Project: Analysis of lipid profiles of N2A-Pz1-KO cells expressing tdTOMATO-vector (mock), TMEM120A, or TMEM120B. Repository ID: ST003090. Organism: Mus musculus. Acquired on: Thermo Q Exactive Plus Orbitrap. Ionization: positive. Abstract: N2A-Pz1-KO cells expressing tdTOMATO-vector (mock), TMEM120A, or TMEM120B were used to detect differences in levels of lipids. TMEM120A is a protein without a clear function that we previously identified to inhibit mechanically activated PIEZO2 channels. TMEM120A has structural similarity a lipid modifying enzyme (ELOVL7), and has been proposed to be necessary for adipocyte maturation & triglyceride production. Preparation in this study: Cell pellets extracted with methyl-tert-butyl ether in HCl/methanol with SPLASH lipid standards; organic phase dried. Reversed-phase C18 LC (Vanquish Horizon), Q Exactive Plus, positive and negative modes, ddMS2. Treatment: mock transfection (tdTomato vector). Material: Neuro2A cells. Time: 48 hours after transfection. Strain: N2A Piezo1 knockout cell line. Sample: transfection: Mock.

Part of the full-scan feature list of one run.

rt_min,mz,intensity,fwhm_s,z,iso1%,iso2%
9.22,334.2944,2.0e5,11,1,21,-
9.22,1027.5768,1.7e5,8,1,62,-
9.23,480.3440,3.9e5,13,-,-,-
9.23,438.2689,1.6e5,16,-,-,-
9.23,484.2802,1.6e5,2,-,-,-
9.23,451.2813,1.2e5,11,-,-,-
9.23,540.2480,1.1e5,11,-,-,-
9.23,439.3815,1.1e5,19,-,-,-
9.23,997.6236,1.0e5,4,1,62,-
9.23,397.2899,8.2e4,12,-,-,-
9.23,419.2549,2.9e5,16,-,-,-
9.23,1001.5587,1.2e5,8,1,57,-
9.23,414.3569,1.0e5,23,-,-,-
9.23,660.5150,7.4e4,14,-,-,-
9.23,391.1061,7.2e4,10,-,-,-
9.24,1003.5768,4.1e5,8,1,70,-
9.24,1025.5589,1.2e5,8,-,-,-
9.25,979.5765,3.1e5,9,1,81,-
9.25,328.3203,1.6e5,15,1,26,-
9.26,546.2557,2.5e5,21,-,-,-
9.26,505.3001,1.9e5,19,-,-,-
9.26,480.1566,1.2e5,10,-,-,-
9.26,610.3701,1.1e5,11,1,40,-
9.26,362.3256,7.7e4,14,-,-,-
9.26,460.2808,7.2e4,12,-,-,-
9.27,438.3781,4.0e5,18,-,-,-
9.27,312.3617,2.9e5,12,1,26,-
9.27,376.3414,2.7e5,13,-,-,-
9.27,311.2184,2.6e5,12,-,-,-
9.27,343.1899,1.5e5,8,-,-,-
9.27,481.3477,1.0e5,16,-,-,-
9.27,390.3569,8.1e4,12,-,-,-
9.27,715.3650,7.9e4,11,-,-,-
9.27,309.2392,7.8e4,9,-,-,-
9.28,624.3859,2.2e5,11,-,-,-
9.28,344.3152,1.2e5,12,-,-,-
9.28,415.1721,8.9e4,9,-,-,-
9.28,646.3678,8.4e4,3,-,-,-
9.28,955.5768,7.9e4,12,-,-,-
9.28,742.4490,7.3e4,23,-,-,-
